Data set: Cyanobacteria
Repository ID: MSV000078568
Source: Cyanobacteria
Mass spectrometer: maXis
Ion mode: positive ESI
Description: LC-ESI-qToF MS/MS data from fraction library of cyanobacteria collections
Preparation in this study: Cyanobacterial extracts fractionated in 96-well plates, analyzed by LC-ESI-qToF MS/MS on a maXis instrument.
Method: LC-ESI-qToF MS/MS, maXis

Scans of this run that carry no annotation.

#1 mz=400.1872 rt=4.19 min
336.1971 100
337.2030 25
398.2684 18
322.1740 16
194.0574 13
295.1883 13
291.1545 13
381.2496 11
133.1020 11
318.9392 10
289.1775 10
352.1409 10
294.9046 10
172.0971 9
157.1030 9
207.0710 9
216.1359 9
329.2013 9
319.6962 9
339.1888 9
288.1271 9
397.1960 9
154.0479 9
305.1823 8
356.9554 8
265.0600 8
271.1361 8
290.1707 8

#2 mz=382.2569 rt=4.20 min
380.2455 100
109.1059 76
316.1451 76
341.2156 73
271.1394 70
341.1274 70
297.1402 69
335.1888 69
179.1825 67
205.0544 67
261.0164 67
245.1218 66
305.1395 66
350.1759 66
261.8175 64
304.2340 64
283.1902 63
323.1605 63
347.2183 63
53.9684 61
138.0904 61
222.9017 61
323.0746 61
346.2438 61
173.1350 60
315.2012 60
341.1581 60
267.1211 59

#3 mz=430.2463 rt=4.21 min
397.2596 100
260.1986 93
366.2375 66
201.0757 56
361.2313 46
398.2591 45
148.0714 44
382.2390 37
367.2484 36
413.2550 36
274.2115 31
399.2649 31
365.1409 27
196.0296 24
400.2844 22
428.2352 21
153.0419 19
337.2212 19
109.1038 18
147.1212 18
370.7324 18
326.0824 18
331.2191 18
142.0466 17
276.1924 17
291.2089 17
362.1433 17
386.1375 17

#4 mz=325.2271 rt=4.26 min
323.2256 100
277.2205 74
241.1952 64
249.1869 53
285.2793 53
307.2265 49
267.2677 45
323.2571 42
165.1113 39
278.0573 39
279.1068 36
265.2612 35
294.1503 35
99.0404 34
267.2190 33
271.1758 33
259.2100 32
186.0662 30
171.0886 29
189.1240 29
199.1483 29
197.0060 28
234.1357 28
235.1019 28
305.2454 28
179.1401 27
247.2075 27
273.1091 27

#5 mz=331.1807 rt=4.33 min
329.2452 100
193.1256 62
225.0609 53
205.1144 52
255.1669 52
274.0405 50
286.1751 50
170.0724 48
191.1104 47
287.2399 47
316.2268 47
295.1886 46
96.0377 45
161.1291 45
226.0740 45
237.2196 45
149.0268 44
153.0864 43
288.1969 43
229.1299 42
311.1486 42
311.2609 42
211.1461 41
106.0926 40
175.1137 40
250.1980 40
169.1188 39
285.2770 39

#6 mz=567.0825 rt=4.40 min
565.0828 100
402.1363 24
531.1246 22
532.1254 17
438.0974 16
403.1324 16
436.0947 13
480.0814 11
363.0062 11
259.1296 10
257.1028 9
454.9248 9
427.9997 9
227.1881 9
506.9558 9
185.7730 9
335.1561 9
246.1447 8
408.1951 8
565.2211 8
235.0254 8
263.0811 8
339.2997 8
458.4159 8
437.0882 8
547.1151 8
353.0937 8
355.1393 8

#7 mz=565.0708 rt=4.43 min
436.0892 100
361.2389 65
531.1104 64
394.0767 61
402.1360 53
545.0972 53
325.1165 52
549.6874 50
296.1875 49
267.1375 47
265.1378 46
333.1411 45
249.0440 44
233.0711 43
151.0203 40
277.1686 40
516.2180 39
361.1519 39
238.0183 38
410.2360 38
97.0230 37
309.1614 37
319.0139 37
266.0531 36
393.0129 35
396.0767 35
158.9633 35
205.1172 35

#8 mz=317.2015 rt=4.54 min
299.1984 100
315.2274 87
300.2029 54
256.1854 23
162.9712 22
301.2114 21
298.2223 18
167.0373 18
297.1941 17
307.2059 17
255.0751 16
315.6649 16
267.1412 16
300.8844 16
292.1882 15
275.9878 15
285.1128 15
301.1606 15
107.0932 14
179.9722 14
280.1985 14
110.1102 14
150.9791 14
236.0428 14
237.1079 14
315.1544 14
278.7050 14
207.1058 13

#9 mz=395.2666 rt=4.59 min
317.2077 100
393.2624 58
299.1979 19
393.2158 16
125.0598 14
301.2126 13
318.2112 12
367.1256 12
300.1223 12
239.9353 12
326.1552 11
365.2568 11
392.7787 11
275.1985 11
322.1500 11
180.0116 11
194.0072 11
134.0361 11
324.1960 11
393.3107 10
187.1158 10
189.0442 10
262.9174 10
351.1798 10
273.2018 10
357.0016 10
375.2141 10
303.1808 9

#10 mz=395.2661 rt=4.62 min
317.2094 100
393.2610 44
318.2117 23
377.2212 11
351.1888 11
223.1521 10
161.9616 9
319.2125 9
233.1205 9
223.9851 9
339.1140 8
288.1349 8
299.1934 7
255.0945 7
287.1663 7
339.2276 7
233.0749 7
347.8947 7
289.8465 7
326.2631 7
232.2797 6
241.1297 6
253.1406 6
299.1374 6
393.1537 6
209.1198 6
251.0460 6
311.8271 6

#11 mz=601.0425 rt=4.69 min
565.0839 100
567.0841 73
436.0934 54
438.0973 23
394.0882 22
377.0208 19
437.1047 17
568.0715 17
439.0989 14
396.0797 13
226.9529 13
581.0720 12
563.0710 11
510.7345 11
357.1517 11
554.5258 11
561.6096 11
321.0167 11
336.9971 11
479.0838 11
399.1592 10
334.1794 10
510.2445 10
555.2383 10
248.0358 10
340.1972 10
569.0820 10
265.0847 10

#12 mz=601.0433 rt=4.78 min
565.0831 100
436.0941 53
567.0773 41
566.0850 37
394.0839 16
377.0223 15
438.0939 14
437.0962 12
568.0836 8
479.0793 7
395.0837 6
480.0829 5
439.0923 5
463.0954 5
396.0833 5
521.0933 5
334.0392 4
335.0446 4
581.0696 4
363.0092 4
397.0861 4
569.0861 4
206.0242 3
452.0607 3
333.0289 3
320.0237 3
522.0936 3
221.7844 3

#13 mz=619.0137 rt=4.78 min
617.0324 100
581.0579 23
583.0523 17
488.3034 10
221.1329 9
604.2136 8
127.0036 8
317.2057 8
584.1294 8
168.1068 7
333.2092 7
537.1205 7
542.0800 7
137.0945 7
551.1002 7
315.1642 7
552.2873 6
617.3779 6
585.0469 6
542.3302 6
581.1084 6
610.5803 6
497.3277 6
507.1379 6
616.8540 6
363.2480 6
582.0762 5
582.0429 4

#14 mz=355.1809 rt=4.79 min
325.1805 100
313.1081 55
189.0565 41
309.2086 41
212.1597 39
223.1318 39
324.1611 39
345.2062 39
249.0359 36
353.2606 36
299.1897 35
332.1921 35
191.1058 34
275.0309 34
299.0038 34
339.2210 34
121.1022 33
166.0338 33
208.1301 33
224.9456 33
253.0208 32
327.1918 32
246.1242 31
303.9651 30
246.9115 29
315.2666 29

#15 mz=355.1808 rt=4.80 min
325.1786 100
353.3042 34
275.1644 20
130.0853 17
297.1147 16
272.1283 15
353.2707 15
327.1748 14
259.9230 14
171.1207 14
213.1667 13
215.1497 13
134.1079 13
158.9300 13
281.0197 13
228.1292 12
273.0448 12
281.1865 12
309.2109 12
201.1481 12
279.1966 12
143.0810 12
174.0852 12
283.0514 12
292.1928 12
214.9367 11
281.0497 11
191.1389 11

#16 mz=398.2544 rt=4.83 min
395.2782 100
396.2796 89
339.1946 25
357.1549 19
366.2281 19
281.1301 19
245.1954 18
364.2506 18
395.3203 18
333.6523 18
341.1104 18
377.7602 18
388.1920 18
164.9744 17
303.1788 17
182.1607 16
322.2408 16
118.0389 16
384.6599 16
296.2993 15
325.1957 15
357.2176 15
130.9994 15
222.1050 15
313.1616 15
395.2393 15
365.2349 15
391.0316 15

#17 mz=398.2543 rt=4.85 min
395.2762 100
396.2849 59
395.2219 53
339.1949 43
317.2056 39
357.1506 31
321.2415 24
186.1028 23
252.1991 23
364.2469 23
378.4141 22
380.2976 22
219.0847 21
369.1241 21
275.9431 21
149.1275 20
209.9574 20
275.2824 20
313.1827 20
331.1781 20
281.1736 20
330.1433 19
296.2923 18
323.2453 18
111.0797 18
212.8998 18
377.0142 18
187.1494 17

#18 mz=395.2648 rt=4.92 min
317.2127 100
315.1863 93
216.1378 82
325.1691 73
349.1706 72
357.1453 61
327.1963 57
235.1291 56
320.6535 56
393.1994 56
392.3236 55
345.1961 54
340.2232 53
239.0621 52
359.2252 52
307.1566 48
285.1784 47
289.7124 47
317.0968 47
393.1320 47
138.1243 45
236.8306 45
147.9877 44
254.9750 44
105.0711 42
163.1446 42
223.1294 42
386.9544 42

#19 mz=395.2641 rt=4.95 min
317.2062 100
393.2642 99
367.1846 72
393.1889 71
389.3652 70
313.1793 65
338.0172 65
372.1465 65
343.1749 64
146.8280 63
357.1409 63
147.0789 60
281.1102 60
348.9473 59
311.1472 55
349.1915 54
172.0567 53
393.1594 53
241.0875 52
358.1397 52
289.1131 51
347.2285 51
366.1482 51
392.7491 51
219.1466 49
307.1593 49
377.8531 49
155.0857 48

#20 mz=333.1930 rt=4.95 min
259.2086 100
123.0834 85
331.2157 85
175.0635 83
131.0860 82
268.1422 82
321.6875 80
167.0099 78
235.1280 78
288.1801 78
298.0419 75
271.1646 73
263.2350 72
221.1808 68
292.1967 67
180.0774 65
295.1976 65
179.9492 63
207.0956 63
214.9137 63
313.1758 63
196.9572 60
272.8744 60
286.8777 60
312.9152 60
331.2723 60

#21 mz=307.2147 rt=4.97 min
305.1678 100
305.2068 86
245.2266 75
305.2520 66
209.1451 55
163.1165 48
169.0605 48
237.1981 48
258.9972 47
172.1063 45
176.1498 43
221.1571 42
138.0891 41
262.2254 41
263.0929 41
161.1327 39
209.1134 39
210.1102 39
239.1542 39
245.2016 39
123.1143 38
162.9641 38
197.1135 38
263.2382 38
136.9737 38
192.1005 37
109.0984 36
149.1493 36

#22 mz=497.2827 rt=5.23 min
329.1824 100
400.2346 25
158.9658 21
341.2120 21
163.0840 21
331.9907 21
346.9477 21
452.0695 21
494.9857 20
123.1147 20
165.0260 19
430.3169 19
463.0078 19
477.1753 19
142.0956 19
266.1363 19
474.2502 19
273.1151 19
334.1769 18
362.1547 18
423.2220 18
446.2080 17
139.0757 17
210.1022 17
254.1851 17
308.1823 17
337.1955 17
456.3272 17

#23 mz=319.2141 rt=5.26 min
301.2152 100
302.2149 29
317.2108 16
226.0015 14
223.0992 13
292.1633 13
141.0917 13
223.1234 12
254.1248 12
242.2899 12
188.0984 11
262.1111 11
279.1694 11
108.0579 11
226.9410 11
263.1648 11
274.8245 11
296.9480 10
251.2717 10
119.0988 10
188.1203 10
250.0463 10
271.2637 9
264.0823 9
131.0864 9
187.1173 9
277.1716 9
160.1346 9

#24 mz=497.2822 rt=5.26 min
329.1826 100
330.1856 26
102.1165 20
368.2999 20
387.0337 20
435.8326 20
305.2586 19
384.2008 19
307.2225 19
310.1732 19
381.1452 19
444.2054 19
327.0208 19
123.0838 18
172.9144 18
212.0970 18
357.1661 17
495.5481 17
121.0984 16
298.1562 16
302.8507 16
367.2810 16
495.3577 16
236.1030 16
448.1352 16
139.0546 15
403.2378 15
480.1836 15

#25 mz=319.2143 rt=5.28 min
301.2136 100
302.2151 21
317.2090 17
242.2873 14
234.9668 8
282.1427 8
165.1359 7
259.1323 7
299.3219 7
305.1472 7
178.0754 7
296.1425 7
252.9492 7
273.1811 7
279.2324 7
317.1281 7
317.1500 7
227.1125 7
217.1164 6
129.8340 6
281.2710 6
313.1729 6
59.9084 6
188.1311 6
233.1433 6
263.1581 6
275.1345 6
277.0356 6

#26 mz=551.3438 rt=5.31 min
295.1577 100
313.1681 98
263.1325 71
281.1419 55
279.1926 26
314.1725 23
296.1618 22
299.1527 20
331.1812 19
282.1439 11
264.1341 10
293.2065 9
251.1316 9
315.1756 7
297.1642 7
269.1429 6
332.1841 6
537.3683 5
300.1509 4
294.2090 4
265.1505 4
283.1548 4
217.1260 4
295.2352 3
474.9476 3
549.3210 3
293.1708 3
301.1751 3

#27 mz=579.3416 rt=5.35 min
279.1927 100
319.2227 86
301.1748 85
320.2265 84
280.1936 77
321.2334 21
321.1294 19
547.3768 15
302.1758 15
323.1441 15
322.1330 14
303.1754 13
558.4066 11
302.2157 10
323.2194 10
559.4396 10
577.3286 9
281.1964 8
415.2227 8
318.1613 8
325.2092 7
231.2938 7
548.3759 7
547.3304 7
325.1522 7
388.3774 6
263.1324 6
275.0257 6

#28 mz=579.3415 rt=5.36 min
301.1733 100
320.2276 76
319.2225 59
279.1930 55
280.1974 48
321.1286 33
319.1403 17
321.2349 16
281.1947 15
322.1388 15
303.2167 14
547.3741 14
577.3251 13
324.1930 12
287.1722 12
302.1774 12
318.1618 11
322.2263 11
577.4180 11
159.1216 11
205.1339 10
166.0400 10
300.8839 10
330.1302 9
576.4010 9
137.0908 9
306.1392 9
225.1888 9

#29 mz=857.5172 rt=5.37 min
301.1760 100
302.1799 12
579.3629 8
599.3043 4
343.1288 3
580.3540 2

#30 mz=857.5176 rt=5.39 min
301.1762 100
302.1787 22
579.3578 13
580.3626 5
303.1780 4
343.1262 3
341.2101 3
597.3998 3
